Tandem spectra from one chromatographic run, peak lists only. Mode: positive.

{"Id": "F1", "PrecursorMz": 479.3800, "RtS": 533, "data": [[102.1236, 1.00], [103.1179, 0.52], [104.0955, 0.11], [335.1853, 0.03], [359.1425, 0.03], [376.2911, 0.17], [377.4188, 0.16], [378.3353, 0.12], [391.3560, 0.03], [393.0942, 0.03], [418.7221, 0.02], [419.3599, 0.07], [420.3877, 0.04], [421.3192, 0.05], [433.4467, 0.03], [449.3508, 0.03], [461.2810, 0.25], [462.3515, 0.08]]}

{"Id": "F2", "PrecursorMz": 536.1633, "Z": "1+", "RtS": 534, "data": [[147.0656, 0.02], [149.0446, 0.51], [167.0551, 0.16], [221.0839, 0.09], [223.0632, 0.09], [225.0426, 0.04], [239.0946, 0.07], [281.0506, 0.54], [299.0612, 1.00], [326.9650, 0.04], [341.0172, 0.07], [344.9759, 0.23], [355.0677, 0.02], [359.0279, 0.15], [415.0359, 0.40]]}

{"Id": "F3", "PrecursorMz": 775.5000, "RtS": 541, "data": [[398.2972, 0.55], [399.2856, 1.00], [400.2980, 0.61]]}

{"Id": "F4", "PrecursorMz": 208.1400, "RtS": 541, "data": [[69.0744, 0.08], [81.0933, 0.14], [91.1250, 0.27], [106.0771, 0.17], [119.1124, 0.10], [125.0839, 0.09], [126.1171, 0.30], [129.1367, 0.21], [130.1051, 0.24], [133.1665, 0.12], [136.0884, 0.25], [148.0111, 0.09], [152.0856, 0.16], [162.1315, 0.08], [167.1076, 0.20], [180.2298, 1.00], [190.1380, 0.95], [192.1555, 0.08]]}

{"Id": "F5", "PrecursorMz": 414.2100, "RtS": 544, "data": [[195.1764, 0.03], [255.1619, 0.03], [281.1384, 0.03], [295.1017, 0.03], [327.1028, 0.03], [337.0921, 0.02], [351.2310, 0.02], [354.2656, 0.07], [355.2242, 0.04], [372.2262, 0.03], [376.2327, 0.04], [379.1524, 0.11], [382.2412, 0.03], [386.2468, 0.06], [395.2329, 0.06], [396.2822, 0.24], [397.1938, 0.35], [414.2107, 1.00]]}

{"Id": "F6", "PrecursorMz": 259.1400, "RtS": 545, "data": [[135.1221, 0.06], [137.1380, 0.07], [149.0688, 0.10], [173.1544, 0.04], [174.9893, 0.07], [185.0735, 0.18], [197.1273, 0.04], [199.1156, 0.07], [201.0951, 0.11], [203.0785, 0.63], [213.2071, 0.05], [215.0693, 0.15], [217.1230, 1.00], [223.1923, 0.06], [231.2227, 0.16], [240.2507, 0.06], [241.2499, 0.59], [242.2186, 0.18]]}

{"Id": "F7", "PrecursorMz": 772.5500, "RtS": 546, "data": [[338.3663, 0.27], [339.2797, 1.00], [361.3021, 0.22], [369.0972, 0.25], [414.1938, 0.34], [506.6738, 0.24], [575.6191, 0.34], [587.2793, 0.69], [616.5020, 0.29], [623.7572, 0.54], [656.1835, 0.23], [687.4371, 0.23], [711.4225, 0.43], [727.2770, 0.23], [730.4298, 0.22], [754.5812, 0.39], [755.4407, 0.73], [763.9613, 0.53]]}

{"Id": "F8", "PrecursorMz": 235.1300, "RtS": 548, "data": [[105.0798, 0.05], [113.0765, 0.03], [149.0380, 0.05], [151.1391, 0.02], [163.1681, 0.03], [179.0950, 0.20], [189.1382, 0.10], [193.1000, 0.21], [207.1090, 0.02], [217.1229, 1.00], [217.8323, 0.04]]}

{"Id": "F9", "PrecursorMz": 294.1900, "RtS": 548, "data": [[126.1597, 0.04], [136.1534, 0.07], [158.1151, 0.04], [180.1699, 0.09], [192.2124, 0.04], [194.1954, 0.04], [206.1975, 0.06], [209.1068, 0.70], [210.0969, 1.00], [211.1180, 0.29], [220.0035, 0.08], [234.1379, 0.09], [236.2026, 0.04], [252.1009, 0.05], [266.1429, 0.07], [275.2579, 0.14], [276.1680, 0.79], [276.9904, 0.12]]}

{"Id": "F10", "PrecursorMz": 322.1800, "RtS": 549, "data": [[219.1954, 0.09], [220.1499, 0.07], [238.1123, 0.23], [243.0045, 0.08], [248.2148, 0.16], [252.2667, 0.08], [264.0731, 0.13], [264.8560, 0.08], [276.2673, 0.21], [277.2707, 0.08], [285.2857, 0.07], [286.2239, 0.07], [291.2214, 0.13], [292.3338, 0.12], [294.2993, 0.08], [303.2097, 0.43], [304.2119, 1.00], [305.0342, 0.17]]}

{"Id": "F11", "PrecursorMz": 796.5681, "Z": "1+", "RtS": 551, "data": [[208.0166, 0.43], [366.1067, 0.38], [421.3972, 0.90], [513.2832, 0.62], [532.2780, 0.36], [566.3323, 0.36], [589.5141, 0.81], [629.7280, 0.43], [650.7982, 0.34], [678.5652, 0.43], [698.7032, 0.75], [709.7245, 0.72], [738.4780, 0.42], [753.2156, 0.39], [760.4020, 0.43], [768.6749, 0.52], [778.5643, 0.35], [779.4490, 1.00]]}

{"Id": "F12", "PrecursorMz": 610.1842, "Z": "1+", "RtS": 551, "data": [[149.0447, 0.15], [167.0554, 0.05], [221.0842, 0.25], [225.0429, 0.03], [239.0949, 0.16], [266.9986, 0.02], [281.0509, 0.10], [285.0094, 0.27], [299.0614, 0.21], [344.9763, 0.05], [355.0698, 1.00], [373.0802, 0.02], [400.9845, 0.10], [415.0360, 0.10], [418.9948, 0.07], [489.0559, 0.03]]}

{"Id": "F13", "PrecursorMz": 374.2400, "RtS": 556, "data": [[254.2198, 0.02], [290.1497, 0.04], [291.2122, 0.02], [297.2460, 0.02], [311.2733, 0.03], [313.3372, 0.02], [314.1937, 0.03], [314.9739, 0.02], [316.2268, 0.02], [317.1752, 0.02], [318.1368, 0.04], [330.2563, 0.02], [339.2749, 0.02], [355.3747, 0.02], [356.2493, 0.33], [357.1816, 0.30], [358.1192, 0.02], [374.2416, 1.00]]}

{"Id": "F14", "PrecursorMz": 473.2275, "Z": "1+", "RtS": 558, "data": [[267.2281, 0.08], [341.2274, 0.08], [353.4162, 0.13], [371.2605, 0.07], [389.1971, 0.09], [397.3650, 0.11], [399.3648, 0.13], [411.4199, 0.09], [413.2021, 0.20], [415.3155, 0.19], [416.0960, 0.08], [417.3371, 0.12], [429.2070, 0.12], [437.3564, 0.08], [438.2682, 0.08], [441.2657, 0.09], [455.2711, 1.00], [456.2251, 0.40]]}

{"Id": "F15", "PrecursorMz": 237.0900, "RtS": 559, "data": [[91.0340, 0.03], [105.0293, 0.07], [118.9966, 0.11], [149.1196, 0.03], [159.1288, 0.04], [167.1174, 0.06], [177.1437, 0.04], [179.1030, 0.06], [180.0753, 0.03], [181.0869, 0.04], [191.0933, 0.27], [193.0608, 0.07], [195.1369, 0.08], [201.1851, 0.03], [209.0937, 0.21], [218.1231, 0.14], [219.1021, 1.00], [219.9344, 0.04]]}

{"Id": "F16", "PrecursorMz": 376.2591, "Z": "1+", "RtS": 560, "data": [[209.1087, 0.07], [292.2265, 0.12], [293.1501, 1.00], [302.1882, 0.47], [303.3590, 0.05], [358.3190, 0.91], [359.3376, 0.05]]}

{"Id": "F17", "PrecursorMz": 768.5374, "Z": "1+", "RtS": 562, "data": [[208.0563, 0.53], [459.4435, 0.33], [465.2284, 0.51], [568.5505, 0.83], [604.4535, 0.31], [646.6509, 0.32], [670.5520, 0.38], [674.4187, 0.30], [683.2339, 0.30], [703.3806, 0.29], [709.3950, 0.62], [710.4006, 0.32], [711.8954, 0.29], [715.4492, 0.38], [732.6549, 0.42], [733.3907, 0.38], [750.7537, 1.00], [751.6166, 0.90]]}

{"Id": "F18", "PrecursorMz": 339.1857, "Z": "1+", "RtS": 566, "data": [[105.0457, 0.16], [123.0932, 0.03], [195.1816, 0.03], [217.1803, 0.13], [219.1575, 0.06], [251.2264, 0.03], [261.1246, 0.05], [265.2155, 0.05], [279.1092, 0.13], [281.3356, 0.12], [293.2479, 0.14], [297.2611, 0.03], [303.2874, 0.11], [307.1388, 0.06], [311.2754, 0.11], [321.2062, 1.00], [322.1437, 0.09], [323.2084, 0.03]]}

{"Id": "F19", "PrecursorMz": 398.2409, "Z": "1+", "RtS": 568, "data": [[338.2844, 0.03], [339.2097, 0.04], [340.3199, 0.04], [352.2858, 0.04], [363.3476, 0.05], [366.2152, 0.03], [380.2319, 1.00], [381.1840, 0.15]]}

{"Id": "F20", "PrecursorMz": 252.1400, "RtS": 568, "data": [[91.0540, 0.02], [105.0334, 0.04], [106.0369, 0.02], [117.0696, 0.25], [131.0850, 0.02], [132.0882, 0.02], [149.0593, 0.01], [206.1052, 0.02], [220.1114, 0.50], [225.1963, 0.01], [234.0989, 0.01], [234.1267, 0.04], [252.1378, 1.00]]}

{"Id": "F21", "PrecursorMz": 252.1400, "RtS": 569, "data": [[104.9815, 0.07], [124.0721, 0.06], [150.0714, 0.04], [152.1872, 0.04], [178.2204, 0.05], [180.1314, 0.07], [182.0970, 0.05], [192.2131, 0.06], [193.2068, 0.08], [206.2104, 0.06], [207.2580, 0.05], [209.1279, 0.04], [210.2104, 0.06], [220.1743, 0.47], [224.2072, 0.10], [225.2409, 0.13], [234.1558, 1.00], [235.1541, 0.09]]}

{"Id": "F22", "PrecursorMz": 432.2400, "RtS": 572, "data": [[208.8274, 0.04], [211.0070, 0.05], [267.2334, 0.05], [305.1385, 0.03], [318.9055, 0.06], [321.0269, 0.30], [321.9546, 0.04], [322.9940, 0.16], [344.1733, 0.05], [355.2977, 0.03], [369.1349, 0.06], [374.3385, 0.11], [387.2023, 0.67], [396.4667, 0.05], [397.3107, 0.10], [400.2850, 0.04], [414.2437, 0.42], [415.2785, 1.00]]}

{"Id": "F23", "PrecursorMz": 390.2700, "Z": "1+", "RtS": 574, "data": [[209.1576, 0.06], [288.2457, 0.06], [293.2279, 0.16], [302.3227, 0.08], [306.2212, 0.18], [307.1693, 0.27], [308.2140, 0.08], [313.2868, 0.07], [316.2211, 0.14], [327.0812, 0.07], [330.1327, 0.08], [344.3494, 0.05], [345.4210, 0.08], [354.3100, 0.07], [355.2149, 0.17], [358.2027, 0.06], [372.2285, 1.00], [373.2439, 0.51]]}

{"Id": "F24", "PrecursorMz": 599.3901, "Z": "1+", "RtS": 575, "data": [[158.9794, 0.05], [166.0876, 0.06], [184.1423, 0.07], [216.0462, 0.63], [242.2307, 0.05], [298.1372, 1.00], [302.1479, 0.25], [345.2136, 0.04], [385.3069, 0.90], [416.2215, 0.60], [467.3502, 0.90], [468.0862, 0.06], [523.1849, 0.04], [538.4321, 0.07], [541.2785, 0.07], [555.4359, 0.05], [581.2816, 0.19], [582.2879, 0.05]]}

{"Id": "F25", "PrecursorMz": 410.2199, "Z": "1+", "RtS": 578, "data": [[156.1180, 0.10], [254.1508, 0.09], [273.1942, 0.07], [308.2632, 0.07], [309.2582, 0.17], [326.2787, 0.10], [327.1805, 0.42], [328.2701, 0.07], [336.2501, 0.31], [349.2398, 0.16], [374.3742, 0.08], [375.2894, 0.09], [376.2988, 0.08], [377.4445, 0.08], [378.2836, 0.07], [391.2502, 0.30], [392.2625, 1.00], [393.2100, 0.50]]}

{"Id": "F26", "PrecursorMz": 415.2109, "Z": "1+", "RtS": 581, "data": [[91.0406, 0.03], [119.0404, 1.00], [120.0520, 0.58], [127.0232, 0.07], [133.0470, 0.05], [134.0571, 0.03], [277.0993, 0.03], [278.1635, 0.06], [280.1598, 0.03], [295.0597, 0.16], [296.1341, 0.21], [332.2210, 0.06], [339.2341, 0.03], [356.2766, 0.03], [381.3000, 0.04], [397.3272, 0.04], [398.2870, 0.17], [399.2820, 0.21]]}

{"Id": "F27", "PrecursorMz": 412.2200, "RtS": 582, "data": [[297.1833, 0.06], [310.2345, 0.06], [311.2126, 0.18], [327.2552, 0.15], [328.1470, 0.20], [329.1056, 0.31], [336.2100, 0.09], [337.2520, 0.09], [338.1729, 0.34], [351.2438, 0.14], [352.1472, 0.08], [353.2110, 0.09], [376.4150, 0.07], [377.2786, 0.07], [380.2275, 0.07], [393.2243, 0.55], [394.2144, 1.00], [395.1656, 0.55]]}

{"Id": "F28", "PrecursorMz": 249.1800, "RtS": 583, "data": [[109.1142, 0.06], [127.1019, 0.08], [132.1061, 0.08], [135.0922, 0.14], [149.0949, 0.11], [151.1003, 0.03], [161.1989, 0.02], [175.1622, 0.19], [179.1312, 0.05], [189.1933, 0.05], [191.1560, 0.09], [192.1086, 0.03], [193.1642, 0.20], [203.1622, 0.04], [217.1841, 0.04], [221.1736, 0.02], [231.1759, 1.00], [231.8580, 0.10]]}

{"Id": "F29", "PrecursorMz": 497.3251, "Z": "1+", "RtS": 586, "data": [[339.1924, 0.07], [367.3078, 0.10], [376.3215, 0.07], [377.2614, 0.07], [383.3426, 0.06], [410.3026, 1.00], [423.3281, 0.06], [437.2964, 0.18], [439.3345, 0.29], [447.2574, 0.06], [453.2833, 0.07], [461.2621, 0.07], [462.3632, 0.07], [465.1228, 0.14], [478.5648, 0.15], [479.3448, 0.68], [480.3182, 0.12], [488.5918, 0.07]]}

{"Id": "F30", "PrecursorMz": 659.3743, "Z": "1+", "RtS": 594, "data": [[265.2872, 0.50], [283.2813, 0.17], [321.3333, 0.77], [341.1398, 0.16], [377.4395, 0.25], [407.3436, 0.16], [571.4153, 0.19], [583.4259, 0.24], [585.5467, 0.21], [601.4218, 0.51], [615.3514, 0.15], [623.3124, 0.36], [624.3781, 0.18], [629.5494, 0.30], [631.6812, 0.34], [640.5176, 0.15], [641.4202, 1.00], [642.3708, 0.22]]}

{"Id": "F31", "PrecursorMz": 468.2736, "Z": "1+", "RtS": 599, "data": [[317.2423, 0.07], [380.2571, 0.11], [383.2585, 0.07], [392.3290, 0.06], [405.3692, 0.09], [406.4001, 0.08], [408.3850, 0.14], [409.3107, 0.09], [410.3621, 0.49], [411.2035, 0.11], [412.1417, 0.14], [422.1558, 0.08], [424.2078, 0.07], [432.4003, 0.17], [433.3813, 0.20], [449.3748, 0.08], [450.2954, 1.00], [451.2475, 0.55]]}

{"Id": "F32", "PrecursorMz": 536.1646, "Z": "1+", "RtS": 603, "data": [[147.0655, 0.02], [149.0447, 0.49], [167.0552, 0.15], [221.0841, 0.09], [223.0632, 0.10], [225.0426, 0.03], [239.0945, 0.06], [281.0507, 0.53], [299.0613, 1.00], [326.9649, 0.04], [341.0172, 0.07], [344.9760, 0.19], [355.0694, 0.03], [359.0280, 0.16], [415.0359, 0.43], [503.1057, 0.03]]}

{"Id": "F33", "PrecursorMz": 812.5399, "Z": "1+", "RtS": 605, "data": [[207.9313, 0.98], [454.3020, 0.02], [528.4040, 0.05], [530.4292, 0.03], [605.6040, 1.00], [606.5619, 0.05], [627.6641, 0.68], [645.7271, 0.07], [714.6321, 0.38], [725.5890, 0.97], [794.3672, 0.04]]}

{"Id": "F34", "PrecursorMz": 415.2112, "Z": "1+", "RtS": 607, "data": [[91.0429, 0.02], [119.0422, 1.00], [127.0011, 0.06], [133.0330, 0.06], [247.0728, 0.05], [277.0744, 0.06], [279.0861, 0.12], [295.1111, 0.25], [397.3074, 0.05]]}

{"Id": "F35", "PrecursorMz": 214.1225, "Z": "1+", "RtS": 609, "data": [[88.0103, 0.03], [109.0919, 0.06], [119.0165, 0.03], [123.1656, 0.06], [125.1438, 0.03], [126.1015, 0.04], [137.1588, 0.03], [138.0638, 0.04], [141.0428, 0.05], [156.8675, 0.03], [157.9821, 1.00], [161.1847, 0.06], [170.0907, 0.05], [172.1708, 0.08], [186.2327, 0.19], [195.2166, 0.13], [196.1369, 0.72], [197.1558, 0.38]]}

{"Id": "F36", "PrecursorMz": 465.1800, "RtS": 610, "data": [[117.0097, 0.08], [147.0199, 0.03], [175.0154, 0.06], [179.0458, 0.03], [181.0259, 0.04], [231.0776, 0.04], [275.0684, 0.04], [313.1203, 0.03], [321.0280, 0.08], [331.1298, 1.00], [369.1816, 0.17], [377.0905, 0.41], [378.2612, 0.02], [387.1924, 0.43], [409.1156, 0.08], [433.1531, 0.65], [447.1700, 0.04], [465.1866, 0.07]]}

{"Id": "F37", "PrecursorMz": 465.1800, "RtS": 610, "data": [[331.0674, 0.03], [377.2827, 0.11], [378.2587, 0.03], [387.1719, 0.69], [407.3066, 0.02], [409.1024, 0.48], [433.1765, 1.00], [434.1826, 0.03], [447.3167, 0.08], [448.2545, 0.06]]}

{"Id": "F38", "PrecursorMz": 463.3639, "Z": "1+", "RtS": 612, "data": [[115.9393, 0.05], [120.9730, 0.05], [127.1605, 0.05], [200.7951, 0.06], [275.0083, 0.09], [332.1878, 0.05], [338.0121, 0.05], [351.0382, 0.13], [376.2583, 1.00], [407.1009, 0.39], [446.1781, 0.23]]}

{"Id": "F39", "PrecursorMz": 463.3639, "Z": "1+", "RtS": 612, "data": [[343.1159, 0.03], [376.2750, 1.00], [377.1724, 0.03], [403.3234, 0.02], [407.1190, 0.53], [418.3723, 0.02], [445.4141, 0.10], [446.1875, 0.28]]}

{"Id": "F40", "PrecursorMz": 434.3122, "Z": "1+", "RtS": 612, "data": [[105.0331, 0.10], [111.8634, 0.07], [164.0527, 0.07], [205.0183, 0.08], [340.2964, 0.08], [350.1314, 0.20], [350.2429, 0.16], [352.1470, 0.76], [376.2589, 1.00], [378.0979, 0.13], [416.2889, 0.37], [423.9905, 0.08], [434.3125, 0.53]]}

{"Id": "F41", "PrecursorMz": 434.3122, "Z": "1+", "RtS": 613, "data": [[225.2260, 0.04], [266.1546, 0.09], [280.1812, 0.06], [321.9689, 0.04], [374.2879, 0.06], [376.2668, 0.75], [377.2080, 0.06], [378.2673, 0.04], [380.4464, 0.04], [381.4288, 0.08], [398.4527, 0.13], [399.3217, 0.09], [400.3296, 0.04], [402.4135, 0.05], [406.6685, 0.03], [415.4439, 0.03], [416.3663, 1.00], [417.2747, 0.24]]}

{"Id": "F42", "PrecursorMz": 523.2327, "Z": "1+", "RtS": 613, "data": [[99.0443, 0.05], [108.0442, 1.00], [180.0893, 0.06], [199.1540, 0.05], [244.8116, 0.05], [286.1098, 0.06], [331.1291, 0.08], [356.4408, 0.06], [412.0439, 0.08], [423.3303, 0.05], [448.4601, 0.06], [453.5552, 0.05], [465.1718, 0.07], [502.7188, 0.05]]}

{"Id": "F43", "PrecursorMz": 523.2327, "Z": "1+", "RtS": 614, "data": [[291.2589, 0.04], [320.2090, 0.05], [325.3320, 0.06], [393.2776, 0.14], [403.2255, 0.09], [421.2208, 0.23], [431.3238, 0.05], [447.3300, 0.05], [461.3849, 0.04], [463.2887, 0.34], [465.1461, 0.50], [466.3628, 0.05], [477.4318, 0.11], [479.2997, 0.06], [487.3519, 0.18], [504.5760, 0.18], [505.2343, 1.00], [506.2199, 0.31]]}

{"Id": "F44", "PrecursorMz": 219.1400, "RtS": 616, "data": [[91.0369, 0.40], [107.0719, 0.04], [123.1469, 0.07], [125.1191, 0.05], [135.0425, 0.34], [141.0586, 0.10], [149.0783, 0.25], [159.0497, 0.17], [161.1712, 0.15], [163.0916, 0.25], [173.1535, 0.11], [175.1749, 0.06], [177.1987, 0.20], [178.0846, 0.09], [183.2169, 0.05], [191.1739, 0.28], [201.0829, 1.00], [201.8888, 0.09]]}

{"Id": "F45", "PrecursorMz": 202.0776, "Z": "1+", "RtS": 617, "data": [[141.1434, 0.36], [142.1055, 0.12], [143.0314, 0.02], [155.0630, 0.05], [156.1477, 0.04], [158.2029, 0.03], [160.0913, 0.03], [160.9708, 0.04], [167.1124, 0.02], [173.1170, 0.07], [183.1860, 0.12], [184.1388, 1.00], [185.1628, 0.17], [193.0283, 0.02]]}

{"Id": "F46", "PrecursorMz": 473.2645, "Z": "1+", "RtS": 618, "data": [[253.1511, 0.14], [267.1872, 0.18], [269.1428, 0.10], [318.1823, 0.10], [323.1684, 0.10], [354.1504, 0.21], [372.2987, 0.17], [376.2171, 0.12], [385.2823, 0.10], [387.2347, 0.14], [413.1437, 0.10], [415.2302, 0.35], [428.4800, 0.14], [437.3252, 0.12], [438.3213, 0.17], [455.4338, 1.00], [456.2698, 0.74], [457.0101, 0.10]]}

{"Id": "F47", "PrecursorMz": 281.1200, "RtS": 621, "data": [[89.0237, 0.06], [105.0435, 0.40], [135.0439, 0.17], [145.1657, 0.09], [146.1359, 0.05], [147.0684, 0.07], [149.1050, 0.06], [159.1408, 0.09], [161.0672, 1.00], [207.2556, 0.07], [221.1794, 0.14], [223.1242, 0.53], [223.9407, 0.05], [235.2235, 0.08], [239.0770, 0.39], [245.2917, 0.14], [263.2079, 0.85], [264.1892, 0.13]]}

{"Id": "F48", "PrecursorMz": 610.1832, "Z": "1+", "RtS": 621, "data": [[149.0446, 0.46], [167.0551, 0.14], [221.0841, 0.46], [225.0425, 0.08], [239.0947, 0.36], [266.9986, 0.10], [268.9779, 0.03], [281.0507, 0.26], [285.0092, 0.94], [299.0612, 0.51], [326.9658, 0.03], [339.0385, 0.04], [344.9760, 0.15], [355.0695, 1.00], [359.0285, 0.04], [400.9842, 0.25], [415.0360, 0.09], [418.9944, 0.19]]}

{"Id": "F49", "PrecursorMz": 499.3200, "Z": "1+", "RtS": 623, "data": [[255.2126, 0.07], [295.2024, 0.07], [311.1896, 0.06], [351.3199, 0.06], [383.2493, 0.07], [410.4784, 0.07], [411.4628, 0.18], [412.2280, 1.00], [438.5000, 0.06], [439.2844, 0.26], [441.3524, 0.30], [442.9440, 0.09], [453.2324, 0.11], [454.3295, 0.08], [463.2984, 0.10], [467.2672, 0.14], [481.2691, 0.80], [482.3050, 0.24]]}

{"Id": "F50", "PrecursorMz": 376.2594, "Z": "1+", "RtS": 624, "data": [[209.1882, 0.12], [213.1923, 0.03], [218.9259, 0.02], [237.2408, 0.03], [275.3249, 0.04], [283.3351, 0.03], [292.2172, 0.04], [293.2504, 1.00], [294.2116, 0.09], [302.2308, 0.46], [316.0805, 0.04], [341.2872, 0.03], [358.3252, 0.60], [359.2939, 0.10]]}

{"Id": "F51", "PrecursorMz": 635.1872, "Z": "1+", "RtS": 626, "data": [[171.1258, 0.25], [369.2346, 0.19], [404.1674, 0.14], [495.4353, 0.15], [496.4656, 0.12], [505.4033, 0.13], [522.4549, 0.17], [523.6364, 0.22], [541.4697, 0.11], [559.4245, 0.19], [561.5106, 0.15], [575.3834, 0.26], [577.4570, 0.23], [590.0435, 0.11], [591.1757, 0.27], [599.6303, 0.12], [617.2488, 1.00], [618.4504, 0.42]]}

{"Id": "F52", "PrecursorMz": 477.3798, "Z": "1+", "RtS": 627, "data": [[102.0778, 1.00], [376.3142, 0.20], [377.3526, 0.02], [390.3844, 0.07], [417.4420, 0.02], [419.3495, 0.07], [439.3838, 0.13], [440.5156, 0.02], [441.4575, 0.03], [445.3968, 0.03], [458.3884, 0.03], [459.3582, 0.27], [460.3239, 0.16]]}

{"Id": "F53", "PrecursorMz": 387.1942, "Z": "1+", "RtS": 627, "data": [[105.0699, 0.07], [175.0153, 0.13], [231.0779, 0.08], [275.0675, 0.09], [331.1300, 1.00], [387.1925, 0.12]]}

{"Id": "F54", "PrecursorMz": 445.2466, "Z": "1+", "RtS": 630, "data": [[191.2114, 0.03], [229.1288, 0.02], [277.2059, 0.02], [314.1372, 0.02], [323.2374, 0.02], [324.6882, 0.03], [325.2915, 0.05], [341.1200, 0.07], [357.2704, 0.04], [385.3908, 0.03], [387.4767, 0.04], [389.3824, 0.03], [409.2704, 0.04], [413.4424, 0.03], [426.4114, 0.04], [427.2499, 0.16], [428.3056, 0.24], [429.1357, 1.00]]}

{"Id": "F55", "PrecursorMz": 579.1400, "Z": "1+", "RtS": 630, "data": [[149.0232, 1.00], [150.0266, 0.37], [151.0278, 0.03], [175.0387, 0.02], [193.0495, 0.64], [194.0527, 0.31], [195.0547, 0.03], [385.0918, 0.04], [386.0952, 0.08], [412.1103, 0.02], [534.1115, 0.16], [535.1135, 0.04], [579.1405, 0.86]]}

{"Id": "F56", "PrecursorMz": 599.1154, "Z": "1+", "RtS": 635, "data": [[159.0750, 0.04], [166.1738, 0.02], [184.1567, 0.52], [202.1736, 0.05], [216.1367, 0.45], [298.2377, 1.00], [302.1779, 0.26], [353.2945, 0.04], [367.3326, 0.03], [385.3715, 0.23], [459.4145, 0.10], [467.3890, 0.24], [499.4065, 0.83], [539.4721, 0.03], [540.4362, 0.02], [580.4779, 0.04], [581.3813, 0.13], [582.2732, 0.18]]}

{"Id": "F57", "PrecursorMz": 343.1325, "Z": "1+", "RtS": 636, "data": [[105.0156, 0.46], [221.0754, 0.22], [223.0648, 1.00], [240.2046, 0.38], [325.1670, 0.09]]}

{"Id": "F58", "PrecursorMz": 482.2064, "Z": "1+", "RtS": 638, "data": [[210.1379, 0.03], [227.1732, 0.04], [238.1965, 0.05], [380.2640, 0.03], [395.4078, 0.05], [398.3762, 0.02], [406.3007, 0.02], [408.3472, 0.02], [423.3376, 0.03], [424.3773, 0.13], [425.3364, 0.03], [436.4252, 0.02], [446.4444, 0.04], [447.2748, 0.06], [463.3824, 0.08], [464.4033, 0.43], [465.2164, 1.00]]}

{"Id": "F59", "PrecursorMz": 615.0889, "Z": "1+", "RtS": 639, "data": [[355.2002, 0.21], [356.2021, 0.25], [357.1538, 0.38], [358.1234, 0.45], [359.1680, 0.32], [360.0655, 0.33], [475.4961, 0.16], [476.4814, 0.20], [483.3340, 0.24], [503.4474, 0.18], [515.3823, 0.24], [555.3288, 0.23], [557.3738, 0.75], [570.4057, 0.21], [571.1069, 0.45], [596.3839, 0.40], [597.5226, 1.00], [598.4478, 0.34]]}

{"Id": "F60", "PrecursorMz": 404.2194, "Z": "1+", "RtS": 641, "data": [[105.0335, 0.10], [146.0590, 0.02], [251.1591, 0.03], [292.2013, 0.21], [302.1866, 0.11], [320.1641, 0.03], [320.1956, 0.07], [333.2367, 0.03], [334.2384, 0.02], [376.2586, 1.00], [386.2126, 0.02]]}

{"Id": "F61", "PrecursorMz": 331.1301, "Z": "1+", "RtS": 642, "data": [[83.0303, 0.05], [101.1013, 0.04], [149.0816, 0.05], [174.9902, 0.57], [181.0945, 0.08], [211.1563, 0.14], [227.0841, 0.07], [231.0963, 0.42], [247.2495, 0.04], [253.1691, 0.05], [271.1961, 0.04], [275.0807, 1.00], [275.6986, 0.07], [289.2325, 0.03], [295.1444, 0.07], [301.1675, 0.03], [313.2019, 0.33], [314.1500, 0.05]]}

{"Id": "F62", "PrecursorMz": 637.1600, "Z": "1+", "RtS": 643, "data": [[255.2156, 0.03], [301.3451, 0.06], [302.2634, 0.08], [335.2195, 0.03], [435.6782, 0.05], [561.4081, 0.04], [563.3796, 0.04], [575.3127, 0.04], [577.2279, 1.00], [578.2746, 0.11], [579.4798, 0.11], [593.1824, 0.04], [594.3152, 0.37], [601.3228, 0.06], [609.5463, 0.04], [618.3914, 0.06], [619.4708, 0.28], [620.4448, 0.11]]}

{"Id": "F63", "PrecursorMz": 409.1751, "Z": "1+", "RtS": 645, "data": [[123.0991, 0.04], [140.1439, 0.04], [293.1639, 0.04], [307.3113, 0.07], [309.3099, 0.04], [331.1165, 0.62], [335.2895, 0.05], [349.2058, 0.13], [351.3256, 0.10], [363.3643, 0.04], [364.2755, 0.04], [372.3536, 0.04], [373.2607, 0.13], [377.1154, 1.00], [378.2401, 0.06], [390.3900, 0.17], [391.3120, 0.83], [392.3029, 0.18]]}

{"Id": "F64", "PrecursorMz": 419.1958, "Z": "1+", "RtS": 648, "data": [[91.0548, 0.05], [95.0489, 0.05], [98.9738, 0.05], [105.0333, 0.12], [117.0695, 0.20], [123.1153, 0.07], [182.0888, 0.06], [189.0309, 0.28], [201.9648, 0.05], [233.2614, 0.05], [245.0929, 1.00], [245.2871, 0.05], [273.2339, 0.05], [301.1567, 0.12], [334.2093, 0.09], [360.8357, 0.08], [391.2036, 0.08], [419.1907, 0.06]]}

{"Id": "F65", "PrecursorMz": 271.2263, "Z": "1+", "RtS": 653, "data": [[149.0544, 0.05], [171.2078, 0.05], [183.2237, 0.06], [195.2373, 0.04], [197.2139, 0.07], [201.2234, 0.06], [211.1363, 0.19], [213.0924, 0.08], [215.2250, 0.14], [217.2154, 0.04], [225.1874, 0.16], [227.2091, 0.10], [235.2210, 0.13], [238.0171, 0.04], [239.1353, 0.08], [243.1857, 0.16], [253.1767, 1.00], [254.2925, 0.21]]}

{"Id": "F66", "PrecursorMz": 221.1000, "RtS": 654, "data": [[99.0396, 0.06], [100.0812, 0.03], [115.0836, 0.05], [117.1377, 0.11], [118.0886, 0.03], [121.1504, 0.02], [135.1115, 0.06], [143.1494, 0.12], [149.0349, 0.09], [163.1601, 0.14], [165.2036, 0.20], [177.2259, 0.02], [179.2081, 0.12], [191.1296, 0.04], [193.1013, 0.75], [193.8753, 0.03], [203.2036, 1.00], [204.0931, 0.06]]}

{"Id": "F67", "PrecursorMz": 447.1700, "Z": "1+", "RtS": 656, "data": [[161.0358, 0.03], [259.0121, 0.04], [335.0433, 0.11], [391.1064, 1.00], [447.1689, 0.23]]}

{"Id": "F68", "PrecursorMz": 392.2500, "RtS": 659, "data": [[207.1124, 0.02], [308.1965, 1.00], [374.2433, 0.52], [392.2541, 0.51]]}

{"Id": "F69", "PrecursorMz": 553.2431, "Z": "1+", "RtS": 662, "data": [[367.2567, 0.04], [392.3701, 0.10], [417.3011, 0.03], [423.2571, 0.03], [435.4024, 0.04], [451.4388, 0.04], [465.3507, 0.06], [466.2360, 0.11], [477.2302, 0.06], [479.4630, 0.05], [493.4271, 0.15], [495.2720, 1.00], [509.4452, 0.03], [517.1605, 0.05], [534.7181, 0.13], [535.4489, 0.39], [536.2480, 0.11], [543.8796, 0.04]]}

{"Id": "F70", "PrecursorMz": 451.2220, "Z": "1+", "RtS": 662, "data": [[268.1406, 0.05], [331.2896, 0.05], [363.2925, 0.07], [375.3320, 0.05], [376.4451, 0.04], [377.3204, 0.11], [378.2952, 0.06], [387.3115, 0.06], [391.2086, 0.25], [392.2843, 1.00], [393.2696, 0.67], [394.0034, 0.04], [395.2370, 0.12], [406.2402, 0.08], [415.2730, 0.15], [419.2228, 0.06], [433.2298, 0.70], [434.3308, 0.19]]}

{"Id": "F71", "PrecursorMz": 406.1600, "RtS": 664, "data": [[185.0482, 0.03], [221.1641, 0.02], [223.1370, 0.03], [304.1886, 1.00], [305.1793, 0.10], [306.1962, 0.21], [307.1826, 0.02], [322.2368, 0.07], [343.1892, 0.18], [348.3140, 0.02], [350.3566, 0.02], [351.0839, 0.07], [371.2925, 0.02], [387.3954, 0.06], [388.2864, 0.23], [389.2306, 0.09]]}

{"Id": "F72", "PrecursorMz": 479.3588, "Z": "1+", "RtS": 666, "data": [[102.1277, 0.30], [103.1313, 0.08], [161.0360, 0.19], [163.0516, 0.43], [165.0682, 0.07], [179.0463, 0.29], [193.0620, 0.48], [308.1963, 0.71], [331.1338, 0.07], [367.0665, 0.07], [369.1783, 0.06], [374.2430, 0.38], [387.1933, 0.07], [392.2536, 0.89], [395.2446, 0.09], [423.1325, 1.00], [433.1481, 0.08], [447.1694, 0.10]]}

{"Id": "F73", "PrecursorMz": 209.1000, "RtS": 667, "data": [[109.0681, 0.05], [115.0918, 0.64], [121.1177, 0.07], [123.0458, 0.07], [125.0837, 0.04], [130.0297, 0.08], [131.0495, 0.29], [135.1320, 0.06], [137.0685, 0.08], [139.0650, 0.11], [149.1230, 0.26], [153.0440, 0.24], [163.1238, 0.28], [165.0526, 0.13], [167.0981, 0.19], [173.1590, 0.10], [181.1815, 0.14], [191.0483, 1.00]]}

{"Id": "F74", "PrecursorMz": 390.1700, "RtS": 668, "data": [[223.0818, 0.03], [288.1631, 0.04], [289.1258, 0.10], [306.1666, 1.00], [307.1457, 0.24], [325.1518, 0.15], [329.1515, 0.05], [333.1276, 0.06], [334.1404, 0.13], [362.1450, 0.07], [371.3492, 0.05], [372.1639, 0.72], [373.1633, 0.07]]}

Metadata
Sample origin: Homo sapiens
Mass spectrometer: LTQ Orbitrap Velos
Study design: Lipidomics of primary human airway epithelial cells infected with recombinant icMERS-CoV or mock-treated, sampled over a 0 to 48 h time course. The design compares infected with time-matched mock cells to define the host lipid response.
Sample: method: lipidomics, positive mode, LC-MS/MS, LTQ Orbitrap Velos; material: primary human airway epithelial cells; treatment: mock infection; time: 48 h; extract: MPLEx chloroform/methanol, lipid phase
Dataset: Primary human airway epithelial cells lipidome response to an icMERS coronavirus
